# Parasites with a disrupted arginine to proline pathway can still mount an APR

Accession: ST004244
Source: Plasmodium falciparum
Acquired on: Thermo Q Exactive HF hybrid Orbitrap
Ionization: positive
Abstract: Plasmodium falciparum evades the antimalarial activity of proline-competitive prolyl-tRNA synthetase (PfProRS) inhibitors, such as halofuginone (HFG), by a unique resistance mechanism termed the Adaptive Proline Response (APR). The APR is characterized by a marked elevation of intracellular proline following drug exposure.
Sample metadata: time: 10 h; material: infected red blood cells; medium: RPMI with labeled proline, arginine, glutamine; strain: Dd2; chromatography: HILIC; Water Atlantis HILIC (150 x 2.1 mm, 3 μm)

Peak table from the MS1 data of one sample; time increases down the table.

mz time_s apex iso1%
522.172 486 1.1e6 17
715.302 486 5.9e5 21
99.091 486 4.0e5 -
240.105 486 2.4e6 -
775.239 486 6.9e5 -
141.000 486 6.5e5 -
753.257 486 4.4e5 28
158.027 487 2.1e6 -
133.061 487 9.5e5 -
759.265 487 2.9e6 23
516.164 487 1.4e6 -
263.091 487 1.1e6 -
781.247 487 1.0e6 38
302.114 487 9.9e5 -
739.279 487 6.8e5 31
74.096 487 2.3e6 -
279.065 487 4.8e5 -
131.118 487 7.3e5 -
194.154 488 4.0e5 -
100.075 488 2.6e6 -
284.163 488 1.6e6 14
543.150 488 1.4e6 17
134.117 488 4.6e5 -
222.149 488 4.4e5 -
74.096 489 2.4e6 -
559.123 489 1.2e6 -
187.225 489 1.3e6 -
90.977 489 9.8e5 -
301.041 489 6.5e5 -
575.097 489 4.8e5 -
124.087 490 1.2e6 -
198.185 490 3.9e6 -
102.128 490 6.5e5 -
142.948 490 2.1e6 -
74.096 491 3.1e6 -
124.087 491 2.1e6 -
90.976 491 9.3e5 -
164.930 491 9.8e5 -
130.159 492 6.2e5 -
102.128 492 6.8e5 -
196.169 492 3.0e6 -
100.075 492 2.8e6 -
187.225 492 1.2e6 -
164.930 492 9.6e5 -
152.093 492 8.9e5 -
199.188 492 5.3e5 12
158.027 493 1.9e6 -
118.065 493 5.4e5 -
147.076 493 4.1e5 -
174.075 493 4.3e5 -
74.096 494 3.1e6 -
135.067 494 1.0e6 -
116.071 494 5.9e5 -
294.206 494 5.7e5 21
174.075 494 6.0e5 -
220.133 494 5.8e5 15
198.185 495 3.9e6 14
152.093 495 2.3e6 -
135.067 495 1.1e6 -
142.948 495 1.7e6 -
230.115 495 8.6e5 -
209.136 495 6.4e5 8
102.128 495 6.3e5 -
147.076 495 6.3e5 -
246.089 495 4.7e5 -
146.980 495 4.6e5 -
196.057 495 4.0e5 -
187.225 495 1.2e6 -
117.068 495 6.0e5 -
158.027 495 1.5e6 -
90.977 495 7.0e5 -
198.185 496 4.0e6 -
164.930 496 8.9e5 -
118.065 496 5.6e5 -
192.123 496 7.0e5 -
90.977 496 5.8e5 -
102.128 497 6.0e5 -
118.086 497 5.9e5 -
194.115 497 6.2e5 -
117.074 497 5.5e5 10
74.096 498 3.3e6 5
117.068 498 3.0e6 6
102.128 498 6.7e5 -
206.140 498 4.9e5 -
192.123 498 1.6e6 -
141.000 498 5.8e5 -
100.075 498 2.5e6 -
158.027 498 1.6e6 -
216.085 498 1.0e6 -
164.930 498 7.1e5 -
247.159 498 5.2e5 -
203.139 499 5.0e5 9
208.133 499 6.9e5 -
74.096 500 2.9e6 -
192.123 500 2.3e6 8
90.976 500 5.7e5 -
100.075 500 2.6e6 -
132.102 500 6.3e5 8
195.088 500 4.9e5 -
164.930 500 5.3e5 -
